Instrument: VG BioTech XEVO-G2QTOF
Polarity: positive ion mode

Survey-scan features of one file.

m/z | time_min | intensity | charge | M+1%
759.471 | 4.39 | 1.1e3 | - | -
741.459 | 4.40 | 9.6e1 | - | -
740.465 | 4.41 | 9.2e1 | - | -
595.386 | 4.53 | 7.3e2 | - | -
919.492 | 4.55 | 2.7e3 | - | -
253.194 | 4.55 | 1.7e2 | - | -
759.437 | 4.55 | 7.3e1 | - | -
289.216 | 4.55 | 9.6e2 | - | -
757.438 | 4.55 | 3.8e2 | - | -
271.204 | 4.55 | 2.1e2 | - | -
433.334 | 4.55 | 1.6e2 | - | -
613.328 | 4.56 | 1.2e2 | - | -
595.390 | 4.58 | 6.8e2 | - | -
290.227 | 4.58 | 1.0e2 | - | -
649.209 | 4.79 | 1.5e2 | - | -
122.026 | 4.80 | 7.6e1 | - | -
648.213 | 4.80 | 5.3e2 | - | -
255.209 | 4.95 | 1.3e2 | - | -
742.438 | 4.97 | 1.3e2 | - | -
436.277 | 4.97 | 6.8e1 | - | -
742.469 | 4.97 | 7.2e1 | - | -
435.281 | 4.97 | 7.0e1 | - | -
743.460 | 4.98 | 2.9e1 | - | -
741.441 | 4.98 | 2.5e2 | - | -
255.203 | 4.98 | 9.5e1 | - | -
741.421 | 5.00 | 2.1e2 | - | -
273.219 | 5.00 | 4.2e1 | - | -
741.465 | 5.00 | 9.8e1 | - | -
592.293 | 5.07 | 3.7e2 | - | -
593.289 | 5.08 | 1.8e2 | - | -
594.301 | 5.08 | 1.1e2 | - | -
481.186 | 5.24 | 7.1e1 | - | -
510.194 | 5.26 | 2.0e2 | - | -
473.165 | 5.27 | 1.4e2 | - | -
171.083 | 5.27 | 1.3e2 | - | -
511.195 | 5.28 | 5.8e1 | - | -
509.182 | 5.28 | 1.4e3 | 1 | 33
510.159 | 5.28 | 8.0e1 | - | -
473.143 | 5.28 | 5.9e1 | - | -
491.171 | 5.28 | 2.1e2 | - | -
